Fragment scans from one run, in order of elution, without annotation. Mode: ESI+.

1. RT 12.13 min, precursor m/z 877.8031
158.9780 68; 218.1298 19; 225.1042 21; 226.9721 100; 265.9866 18; 294.9615 36; 333.9885 30; 336.9618 19; 362.9633 26; 362.9703 54; 401.9789 40; 402.9732 21; 430.9586 59; 469.9698 51; 472.9466 39; 488.9271 17; 498.9598 35; 540.9530 36; 668.9567 18; 672.6578 20; 702.9275 33; 851.9344 19

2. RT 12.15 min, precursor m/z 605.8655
129.9877 14; 158.9690 15; 174.9501 11; 197.9779 13; 200.9575 100; 201.9611 7; 226.9567 48; 232.8987 10; 239.9657 8; 242.9301 8; 265.9686 47; 266.9662 8; 279.1366 8; 294.9490 8; 317.1976 8; 335.2734 8; 336.9348 16; 362.9527 7; 401.9542 7; 430.9320 7; 446.9273 8; 467.2240 8

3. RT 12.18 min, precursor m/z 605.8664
106.9545 23; 129.9943 23; 158.9721 16; 197.9815 11; 200.9641 91; 207.1079 11; 209.0946 14; 226.0146 12; 226.9630 74; 227.9636 22; 265.9768 100; 266.9831 11; 287.9592 11; 294.9515 12; 336.9398 18; 371.1966 13; 403.2187 12; 403.3328 13; 430.9411 12; 447.9878 13; 502.9086 14; 603.4490 15

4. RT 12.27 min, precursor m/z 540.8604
130.0029 31; 131.0115 17; 135.0169 17; 148.0214 23; 150.1501 15; 158.9854 17; 198.0005 19; 200.9781 100; 201.0064 18; 203.0205 17; 209.1057 20; 222.0023 16; 226.9784 52; 227.9909 17; 231.9568 18; 265.9992 38; 282.3089 21; 343.1363 16; 379.9656 16; 396.2880 18; 425.2542 20; 537.6553 30

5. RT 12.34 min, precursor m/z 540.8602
129.9731 14; 158.9509 21; 197.9564 18; 200.9286 100; 226.9248 56; 228.9366 15; 249.1341 11; 265.9334 37; 268.9241 10; 268.9633 11; 327.3038 12; 336.8893 53; 382.1770 12; 383.0100 15; 401.8864 10; 404.8723 17; 415.2063 10; 431.9115 12; 466.2073 11; 515.8680 14; 537.5167 11; 538.5324 12

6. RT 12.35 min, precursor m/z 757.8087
158.9472 16; 226.9254 100; 227.9440 16; 242.9039 20; 265.9347 17; 295.9461 17; 362.8886 20; 393.2465 16; 401.8882 18; 420.8401 16; 430.8704 27; 472.8660 19; 475.0835 15; 488.8147 28; 498.8283 17; 540.8157 23; 554.8574 23; 566.8317 17; 624.7853 17; 676.8029 36; 755.3603 15; 756.2651 19

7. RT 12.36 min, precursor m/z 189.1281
107.0656 15; 108.0728 13; 108.1473 5; 122.0762 8; 130.0450 14; 131.0521 17; 133.0530 15; 134.0726 100; 135.0767 31; 148.0923 16; 149.0920 43; 149.1171 16; 159.0633 19; 172.0762 13; 173.0802 13; 174.0868 16

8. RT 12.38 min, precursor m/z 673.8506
129.9596 20; 158.9278 49; 197.9194 20; 200.9050 74; 226.8980 100; 243.9023 14; 264.8736 14; 265.8994 71; 266.9601 17; 268.8772 16; 301.1292 16; 333.8739 14; 336.8461 82; 337.8474 18; 371.7724 15; 393.2100 16; 398.9245 17; 430.8218 18; 434.8864 14; 565.0579 14; 566.7762 15; 642.7809 14

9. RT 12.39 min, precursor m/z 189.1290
53.0494 13; 117.0381 4; 119.0465 14; 134.0657 100; 135.0682 11; 144.0505 16; 148.0739 11; 149.0836 33; 150.0799 12; 159.0503 9; 160.0607 11; 161.0794 15; 173.0607 36; 174.0781 8; 174.1015 4; 175.0507 8; 175.0823 10

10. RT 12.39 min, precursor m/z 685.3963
134.9722 32; 150.0927 73; 150.9963 36; 151.0916 35; 158.9270 41; 190.9865 28; 226.8971 89; 265.8989 50; 268.8720 30; 352.8058 35; 362.8466 100; 367.0795 28; 380.8165 35; 401.8431 29; 404.8084 32; 420.1042 31; 430.7979 38; 472.7938 32; 490.8633 28; 547.9105 30; 569.7362 28; 683.2628 32

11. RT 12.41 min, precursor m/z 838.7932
158.9156 19; 226.8824 78; 265.8965 5; 294.8468 13; 362.8159 77; 363.8258 7; 430.7833 100; 431.7881 5; 437.0679 6; 498.7494 51; 499.7584 5; 522.4386 4; 566.7156 21; 568.7226 5; 613.3190 6; 636.6938 5; 702.6546 6; 767.2343 8; 767.2448 4; 768.2639 7; 770.5980 7; 771.6064 5

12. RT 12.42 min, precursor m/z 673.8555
129.9495 15; 158.9149 54; 197.9102 11; 200.8903 22; 226.8799 40; 226.9293 15; 242.8475 11; 243.8581 12; 265.8809 100; 266.8813 11; 281.1551 11; 292.0728 14; 298.8315 11; 333.8595 23; 336.8242 32; 338.9795 11; 349.1478 12; 352.7936 11; 362.8134 11; 401.8164 14; 430.7789 19; 443.7785 12

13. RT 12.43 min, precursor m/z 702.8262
158.9338 10; 226.9066 100; 227.9146 6; 228.9116 3; 294.8823 12; 362.8547 33; 430.8260 9; 498.8004 3; 566.7930 3

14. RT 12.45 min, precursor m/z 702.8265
158.9795 16; 226.9698 100; 227.9730 12; 228.9741 4; 294.9621 17; 362.9550 34; 363.9574 4; 430.9484 24; 498.9509 3

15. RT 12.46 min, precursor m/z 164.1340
105.0797 5; 108.0939 6; 115.0642 9; 118.0746 9; 119.0889 6; 120.0891 29; 121.1019 6; 123.1010 5; 132.0943 6; 133.1004 4; 134.1070 74; 135.1154 100; 135.1495 7; 135.1680 7; 136.1160 5; 137.1186 7; 146.1055 14; 147.0977 7; 148.1234 24; 149.1311 32; 150.1359 8; 162.1395 10

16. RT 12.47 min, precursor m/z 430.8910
90.9948 15; 158.9939 100; 159.9948 5; 164.1772 3; 177.0198 4; 188.1501 3; 226.9941 32; 235.1783 4; 294.9908 4; 317.2357 3

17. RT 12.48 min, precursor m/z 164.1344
92.0661 6; 103.0752 7; 104.0718 9; 106.0848 8; 107.0931 14; 108.1019 8; 118.0896 11; 120.1034 29; 121.1089 5; 122.1196 10; 131.0977 10; 134.1223 46; 135.1301 100; 136.0756 5; 136.1322 7; 136.9546 6; 147.1245 9; 148.1383 27; 149.1472 43; 150.1471 8; 152.1372 7; 162.1383 9

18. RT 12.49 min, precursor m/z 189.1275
108.9250 6; 118.0943 11; 131.0977 11; 134.1221 100; 135.1230 10; 136.1313 10; 145.1107 7; 146.1229 11; 148.1353 10; 149.1492 14; 158.1287 8; 161.1413 12; 173.1447 4; 174.1585 9; 187.1576 12

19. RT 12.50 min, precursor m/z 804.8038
90.9853 9; 136.1308 9; 158.9848 32; 226.9808 100; 227.9815 9; 271.0140 11; 310.9364 9; 362.9798 20; 363.9792 12; 430.9749 46; 465.2985 9; 467.3314 16; 470.9958 10; 498.9710 23; 499.9709 10; 531.0897 11; 566.9600 24; 568.9724 9; 596.9526 9; 634.9533 16; 702.9566 26; 770.9662 27

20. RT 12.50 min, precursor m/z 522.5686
125.1146 26; 158.9833 24; 177.1558 33; 184.9403 22; 200.9804 28; 208.9758 24; 223.1599 27; 226.9774 100; 227.9966 27; 230.9723 31; 242.1231 28; 250.8785 27; 271.0238 22; 299.9589 22; 336.9852 24; 355.1819 26; 366.9596 42; 372.0237 30; 385.2919 30; 457.3048 23; 461.4213 26; 478.4022 24

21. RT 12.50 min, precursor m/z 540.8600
121.0760 18; 130.0049 30; 131.0039 15; 133.0139 12; 135.0208 28; 136.1261 14; 158.9833 26; 173.0447 13; 198.0007 36; 200.2052 13; 200.9781 100; 201.9777 17; 226.9804 27; 242.9600 14; 265.1905 16; 266.0079 14; 293.1657 20; 310.9785 14; 378.9735 15; 447.9513 17; 537.6437 20; 538.4122 14

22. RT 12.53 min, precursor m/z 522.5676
132.9975 63; 158.9810 100; 179.1170 85; 182.0939 71; 184.9924 72; 187.1643 35; 200.9673 55; 203.0712 37; 221.9838 45; 226.9707 79; 241.2188 45; 252.9780 38; 270.3246 74; 305.2602 69; 344.2430 68; 364.2745 60; 452.8855 35; 486.2698 35; 505.3201 57; 519.2255 33; 520.6459 50

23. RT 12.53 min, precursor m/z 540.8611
129.9966 18; 132.9985 18; 134.9972 18; 135.0147 19; 158.9769 100; 158.9960 27; 197.9979 14; 200.9667 93; 203.1308 13; 226.9712 52; 227.9690 20; 243.9555 15; 243.9724 19; 265.9816 29; 270.9991 15; 282.3033 17; 283.1299 14; 283.3107 12; 335.0078 15; 336.9569 19; 378.9295 15; 406.1812 18

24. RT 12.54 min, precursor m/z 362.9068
90.9787 11; 123.0901 15; 158.9672 100; 159.9675 24; 161.0315 9; 191.0677 8; 212.0627 9; 226.9561 5; 228.9672 8; 230.0676 10; 232.0704 17; 234.0971 6; 238.0477 9; 240.0600 21; 241.0510 7; 242.0346 3; 242.0607 8; 243.3026 8; 359.6655 6; 361.2297 11

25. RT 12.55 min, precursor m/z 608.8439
90.9810 11; 129.9920 14; 158.9692 36; 200.9574 100; 201.9555 17; 221.9776 11; 226.9584 86; 265.9673 29; 270.0121 13; 270.9834 20; 299.9984 13; 336.9309 18; 352.1900 11; 362.9399 12; 372.9701 12; 375.9663 11; 379.9360 18; 404.9245 22; 424.8882 11; 446.9550 14; 541.3450 13; 606.4464 14

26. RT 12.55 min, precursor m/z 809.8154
129.9938 23; 150.1333 62; 151.1362 25; 158.9687 22; 176.9351 21; 192.0317 20; 200.9647 18; 226.9585 100; 232.1189 19; 265.9706 45; 294.9405 28; 336.9383 54; 362.9348 25; 375.9702 17; 401.9442 32; 404.9277 23; 405.9784 20; 430.9305 51; 442.9279 19; 469.9474 26; 470.9404 19; 634.8860 20

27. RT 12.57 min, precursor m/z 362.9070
90.9770 67; 91.9835 12; 148.1141 14; 149.1210 12; 158.9647 100; 226.7948 14; 226.9528 25; 227.1996 9; 229.8470 10; 230.0572 29; 232.0579 21; 232.7800 8; 240.0527 23; 242.0551 44; 361.2726 14

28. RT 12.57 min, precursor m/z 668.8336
158.9632 25; 200.9500 8; 204.9817 11; 226.9504 100; 227.9600 10; 294.9414 7; 296.9301 11; 309.1451 8; 362.9266 62; 363.9357 7; 381.2882 8; 430.9140 64; 431.9192 8; 447.9276 8; 483.2369 8; 499.8941 9; 553.5201 9; 566.8829 21; 568.8946 11; 634.8927 20; 635.8813 9; 666.5470 8

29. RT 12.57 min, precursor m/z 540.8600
129.9884 51; 132.9865 14; 140.9607 12; 158.9651 35; 197.9750 17; 200.9508 100; 209.9868 15; 221.9743 14; 226.9488 85; 227.9592 19; 243.9419 13; 265.9632 26; 268.9330 13; 269.9621 15; 295.1495 14; 313.0942 14; 335.0565 14; 339.1490 12; 339.1747 12; 362.9405 15; 508.7962 13; 537.5904 15

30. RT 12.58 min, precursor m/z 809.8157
105.0754 21; 134.0996 24; 150.1253 62; 200.9525 19; 226.9507 100; 227.9622 22; 242.9219 23; 265.9596 62; 300.0038 18; 325.1673 20; 333.9626 28; 336.9253 79; 362.9291 32; 367.9075 19; 401.9399 31; 408.2424 21; 430.9187 51; 432.9175 20; 469.9373 23; 472.9021 25; 541.3762 25; 566.8908 38

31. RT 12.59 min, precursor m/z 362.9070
90.9772 17; 148.1064 6; 158.9633 100; 159.9730 5; 176.9830 7; 212.0479 8; 216.1041 3; 218.0364 6; 226.9530 20; 228.9697 7; 230.0602 21; 232.0638 10; 233.0665 8; 240.0574 31; 242.0523 9; 243.0536 6; 293.1389 6; 333.2083 8

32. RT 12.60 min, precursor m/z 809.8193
135.1131 21; 150.1263 34; 200.9559 18; 226.9510 100; 242.9255 18; 265.9635 49; 304.9740 20; 331.1589 18; 336.9312 69; 352.8936 17; 362.8925 21; 362.9251 28; 400.8982 17; 401.9374 30; 405.9147 17; 430.9108 40; 469.9316 27; 472.8854 18; 493.0462 20; 498.9207 26; 515.8771 18; 566.8903 27

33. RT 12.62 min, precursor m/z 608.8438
106.9501 23; 129.9899 16; 158.9642 28; 197.9731 19; 200.9510 48; 226.9534 70; 265.9630 64; 282.3118 19; 289.1554 19; 333.9386 16; 336.9259 100; 337.9291 20; 338.9543 18; 343.2215 17; 362.9193 25; 380.8797 19; 403.0246 21; 430.9191 25; 447.9078 19; 495.0807 21; 544.5334 17; 606.5355 22

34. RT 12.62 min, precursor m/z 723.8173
158.9645 22; 226.9496 100; 227.9478 15; 265.9601 23; 294.9348 17; 336.9267 14; 362.9317 44; 378.8860 14; 398.8206 17; 430.9194 37; 449.4698 14; 469.9180 13; 470.9217 14; 472.9030 15; 474.1446 16; 498.8817 16; 539.9362 17; 566.9109 13; 588.1113 13; 608.8928 18; 641.1536 14; 702.8605 18

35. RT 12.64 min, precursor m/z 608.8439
108.9542 14; 129.9978 14; 136.0620 16; 158.9705 14; 200.9626 59; 226.9611 89; 228.9612 19; 247.9753 17; 265.9692 56; 266.9751 19; 270.9853 19; 294.9485 23; 334.9611 14; 336.9381 100; 362.9390 19; 379.9386 19; 404.9313 52; 430.9334 24; 447.9253 14; 499.9138 14; 537.9633 14; 583.8968 15

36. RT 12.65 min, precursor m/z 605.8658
158.9719 38; 162.9409 14; 200.9602 100; 215.9435 16; 226.9600 73; 230.9319 13; 243.9613 17; 244.9664 15; 249.1613 13; 265.9708 42; 268.9459 16; 269.9307 13; 298.9313 15; 311.9444 15; 336.9399 19; 404.9459 13; 430.9386 16; 503.9088 14; 519.2810 13; 543.4844 17; 592.3721 14; 603.3209 12

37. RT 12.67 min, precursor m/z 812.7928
150.1469 100; 151.1462 36; 226.9786 48; 230.9639 27; 242.9513 36; 265.9960 27; 336.9742 22; 345.0935 29; 362.9611 38; 401.9948 25; 402.9980 25; 403.0806 24; 430.9708 35; 457.3896 22; 469.9839 33; 472.9584 34; 498.9705 33; 537.9962 32; 540.9620 40; 605.9713 47; 650.9523 30; 679.1568 22

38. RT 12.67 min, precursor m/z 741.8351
158.9844 36; 198.1640 11; 200.9770 20; 226.9805 100; 242.9588 15; 265.9961 71; 269.0000 14; 321.0052 12; 336.9695 39; 362.9761 24; 382.3324 12; 401.9876 23; 404.9695 17; 430.9658 35; 443.9833 13; 446.9337 19; 447.9615 15; 472.9602 23; 475.0036 14; 540.9544 12; 541.0748 16; 554.3917 13

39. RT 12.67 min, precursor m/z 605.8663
107.9811 13; 130.0025 41; 158.9870 17; 198.0001 66; 200.9776 100; 216.9489 12; 221.9967 17; 226.9829 95; 228.9794 14; 245.0685 18; 260.9493 17; 265.9964 81; 266.9864 16; 277.2160 17; 298.9536 16; 336.9659 23; 362.9660 14; 375.9922 24; 399.3173 23; 472.9497 13; 489.3819 17; 565.4258 16

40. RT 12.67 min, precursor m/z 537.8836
130.0025 100; 157.1215 16; 158.9838 48; 176.9951 18; 183.1402 15; 191.1280 18; 198.0011 22; 200.9779 72; 216.9489 18; 226.9813 56; 265.9973 93; 282.3159 16; 284.3363 17; 298.9433 16; 299.9490 18; 327.3983 16; 351.2173 16; 352.9314 15; 406.9498 18; 470.8658 21; 535.3862 15; 536.3675 16

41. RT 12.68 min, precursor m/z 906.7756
158.9877 16; 226.9867 58; 242.9636 5; 294.9822 11; 362.9809 64; 363.9886 10; 364.9840 4; 374.9218 5; 425.3351 4; 430.9807 100; 431.9810 17; 447.4400 4; 498.9782 56; 499.9782 9; 566.9757 30; 567.0692 6; 567.9862 8; 634.9754 12; 636.9738 7; 638.9561 5; 702.9799 12; 770.9736 5

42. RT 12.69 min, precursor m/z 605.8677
130.0054 28; 133.0113 12; 158.9898 48; 198.0043 11; 200.9830 100; 211.1308 13; 226.9868 72; 242.9622 13; 265.0000 12; 266.0044 70; 267.0028 15; 267.1785 12; 269.0002 13; 294.1319 11; 298.9508 12; 321.9374 17; 334.2447 14; 362.9852 12; 371.2351 11; 502.3219 14; 566.5196 13; 603.4858 11

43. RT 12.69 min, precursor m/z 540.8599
130.0069 23; 131.0150 10; 135.0204 21; 158.9899 54; 173.1023 7; 183.0290 11; 198.0064 7; 200.8734 11; 200.9816 100; 201.9835 10; 226.9808 30; 242.9574 11; 243.9791 10; 266.0057 25; 267.0158 8; 268.0055 9; 294.9722 8; 316.9218 9; 339.1934 8; 340.2021 10; 361.1650 13; 403.0227 13

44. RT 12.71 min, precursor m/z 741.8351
200.9738 66; 226.9788 100; 237.0166 17; 242.9494 46; 265.9917 71; 294.9647 31; 318.2937 17; 323.2198 18; 336.9700 70; 347.2745 17; 350.3038 17; 362.9725 35; 379.9557 18; 386.2766 17; 401.9834 23; 404.9550 33; 430.9682 40; 437.2439 19; 469.9875 29; 582.9426 18; 605.9747 22; 728.9406 19

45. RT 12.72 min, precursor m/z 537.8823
130.0030 22; 150.1462 15; 158.9839 18; 159.9866 21; 162.9659 20; 197.9986 18; 200.9740 100; 221.1380 18; 221.9924 16; 226.9751 59; 263.2050 17; 265.9913 30; 271.1819 19; 299.3343 20; 320.9445 15; 336.9767 25; 347.3153 15; 362.2914 14; 430.9740 16; 435.9214 14; 444.4188 17; 535.3717 15

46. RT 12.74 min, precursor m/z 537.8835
129.9982 92; 130.0214 17; 137.0673 10; 158.9751 61; 175.9662 12; 197.9910 46; 198.9678 15; 200.9686 100; 201.0535 10; 204.1640 10; 221.9980 10; 226.9715 55; 230.9409 15; 255.9458 13; 265.9810 30; 282.3293 15; 298.9498 14; 323.0900 16; 333.2315 14; 355.9759 12; 422.3297 13; 535.3804 11

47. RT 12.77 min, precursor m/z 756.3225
128.9587 18; 158.9684 47; 226.9607 100; 227.9651 19; 242.9403 17; 265.9709 27; 280.9097 19; 291.1755 20; 294.9512 38; 362.9430 58; 392.9858 18; 401.9511 21; 417.9292 18; 430.9341 20; 431.9556 21; 608.9111 32; 616.9987 20; 619.5423 20; 620.5604 17; 673.9442 17; 674.0222 18; 712.4106 24

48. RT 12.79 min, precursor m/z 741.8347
158.9651 11; 200.9527 31; 226.9528 100; 265.9643 63; 267.9699 13; 307.9589 13; 329.2088 11; 333.9499 13; 336.9330 23; 362.9248 25; 404.9088 14; 409.1563 12; 415.2089 12; 430.9139 23; 431.9027 12; 437.1858 14; 466.2431 11; 498.8988 17; 556.8678 14; 608.9254 11; 669.6539 11; 711.4563 12

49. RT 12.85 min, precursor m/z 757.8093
158.9621 20; 174.9361 20; 226.9493 100; 265.9584 17; 294.9357 34; 333.9444 34; 362.9268 22; 363.9308 17; 402.9269 20; 404.9188 20; 420.8710 23; 430.9058 20; 469.9138 26; 498.8932 22; 502.9026 18; 556.8559 20; 566.8777 35; 634.8721 23; 672.7848 18; 673.8589 20; 744.8444 18; 755.4558 19

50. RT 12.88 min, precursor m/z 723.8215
129.9873 22; 158.9678 15; 226.9489 100; 266.9545 12; 294.9391 15; 295.9317 12; 336.9241 11; 362.9229 27; 401.9511 12; 404.9169 13; 430.9066 31; 468.7290 16; 469.9223 22; 472.8984 13; 516.9109 12; 540.7073 12; 566.8895 13; 608.8848 16; 634.8959 22; 676.8857 15; 685.4225 22; 687.4531 15

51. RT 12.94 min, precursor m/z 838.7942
158.9636 19; 173.0797 6; 218.9184 4; 226.9507 69; 227.8413 4; 294.9375 33; 336.9197 4; 355.0684 4; 362.9249 73; 363.9269 6; 430.9151 100; 431.9146 13; 432.9211 8; 434.4041 4; 434.9186 4; 498.8943 37; 499.8951 5; 566.8857 29; 634.8631 8; 702.8577 5; 703.8771 6; 770.8539 6

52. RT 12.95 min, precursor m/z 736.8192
158.9629 16; 226.9498 100; 242.9249 7; 294.9386 16; 305.1089 7; 329.8991 7; 362.9256 45; 363.9300 9; 430.9097 69; 431.9003 8; 446.8824 8; 463.8992 9; 498.9013 13; 566.8865 13; 567.8898 10; 634.8759 7; 634.9594 7; 635.9029 6; 702.8705 7; 703.8854 8; 704.8726 7; 704.9188 7

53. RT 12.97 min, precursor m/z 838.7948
158.9658 8; 200.9549 5; 226.9507 86; 227.9534 6; 294.9347 13; 295.9456 4; 362.9232 69; 363.9315 10; 364.9279 13; 430.9130 100; 431.0091 5; 431.9132 9; 432.9184 4; 497.9488 4; 498.9011 29; 499.8952 4; 566.8856 15; 567.8738 5; 634.8762 16; 731.8328 4; 731.9082 4; 770.8777 4

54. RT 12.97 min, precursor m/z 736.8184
125.9934 8; 158.9627 8; 181.1957 7; 194.7906 9; 226.9500 100; 291.1515 7; 294.9321 8; 336.9267 9; 362.9253 49; 363.9309 11; 365.1286 6; 377.3140 6; 430.9100 43; 465.2179 7; 498.8979 16; 499.8736 8; 566.8816 16; 605.9069 7; 634.8714 10; 635.8873 9; 702.8596 7; 704.8635 8

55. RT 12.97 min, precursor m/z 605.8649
106.9540 13; 120.9843 12; 128.9571 12; 129.9836 31; 158.9641 12; 174.9366 17; 197.9783 33; 200.9502 94; 221.9706 12; 226.9512 100; 227.9493 11; 242.9350 12; 243.9348 12; 265.9606 47; 268.9468 14; 277.1399 14; 304.9662 12; 336.9247 20; 351.2383 12; 363.1769 12; 446.1334 12; 604.0273 15

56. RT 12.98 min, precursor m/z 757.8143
120.9626 16; 153.0859 15; 158.9656 18; 226.9510 100; 265.9573 24; 270.9794 15; 362.9255 35; 420.8812 35; 429.2508 16; 430.9101 24; 488.8695 20; 489.0624 15; 498.9096 46; 537.9171 26; 539.9304 15; 605.8873 14; 624.8792 15; 634.8724 18; 702.8415 23; 715.3925 14; 742.8787 14; 755.4328 15

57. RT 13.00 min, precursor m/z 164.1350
106.0666 13; 108.0889 7; 120.0799 36; 121.0912 10; 122.0963 11; 134.0972 56; 135.0455 10; 135.1045 100; 136.1066 16; 145.0846 10; 146.0859 11; 147.1059 14; 148.1110 19; 149.1199 17; 150.1257 11; 162.1596 4

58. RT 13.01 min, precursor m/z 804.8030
158.9606 22; 226.9195 9; 226.9498 100; 227.9514 18; 294.9405 12; 362.9229 29; 363.9363 13; 378.9000 8; 394.8861 9; 401.9192 7; 430.9082 64; 431.9083 8; 432.9377 8; 498.9008 33; 499.9929 8; 530.9726 7; 566.8907 29; 567.8568 8; 632.8583 7; 634.8709 19; 702.8671 14; 770.8563 21

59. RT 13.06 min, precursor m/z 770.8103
158.9557 10; 226.9393 100; 294.9223 16; 362.9078 54; 363.9096 5; 430.8934 37; 431.8924 5; 498.8728 7; 566.8618 3; 634.8482 5

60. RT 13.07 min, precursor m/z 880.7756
158.9568 14; 197.9688 14; 226.9377 100; 242.9126 17; 299.9503 12; 339.0544 12; 362.8994 35; 378.8776 13; 401.8944 14; 413.2441 11; 430.8910 54; 469.9037 12; 498.8847 13; 537.9001 12; 540.8749 19; 605.8829 17; 608.8411 32; 613.4252 11; 676.8339 39; 741.8454 16; 813.7849 13; 855.7787 18

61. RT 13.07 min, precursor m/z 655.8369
150.1503 9; 158.9543 13; 200.9419 18; 226.9400 100; 294.9342 8; 336.9081 15; 362.9089 24; 363.9179 10; 393.2678 10; 404.8942 9; 430.8943 12; 469.8944 17; 472.8877 9; 473.8954 9; 499.8762 8; 540.8630 11; 546.8060 8; 567.8730 9; 583.8472 10; 587.5269 9; 608.8468 25; 635.8613 8

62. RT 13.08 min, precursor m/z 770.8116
158.9509 12; 226.9326 100; 227.9343 4; 228.9406 4; 294.9141 17; 362.8964 66; 363.9010 4; 430.8795 50; 431.8799 5; 498.8619 7; 566.8458 13; 634.8343 5

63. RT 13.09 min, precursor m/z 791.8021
90.9728 9; 200.9306 7; 226.9316 100; 265.9448 9; 270.9510 8; 294.9152 10; 336.8987 20; 362.8949 23; 363.9067 10; 430.8822 19; 431.2395 9; 447.8630 16; 469.8821 10; 498.8626 10; 515.8488 11; 566.8406 18; 584.7928 9; 608.8365 9; 634.8370 8; 676.7950 18; 744.8035 7; 789.4034 10

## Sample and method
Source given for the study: Scleractinia
Acquired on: maXis
Study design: Scrapings from autonomous reef monitoring structures (ARMS) deployed around Papua New Guinea along a known pH gradient were profiled by LC-MS. The study aims to relate the metabolomes of the reef communities to the pH gradient.
Preparation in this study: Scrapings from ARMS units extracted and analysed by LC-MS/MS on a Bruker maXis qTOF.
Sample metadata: material: ARMS unit scrapings; setting: coral reef with pH gradient, Papua New Guinea; method: maXis qTOF LC-MS
Study: Papua New Guinea pH gradient ARMS
Repository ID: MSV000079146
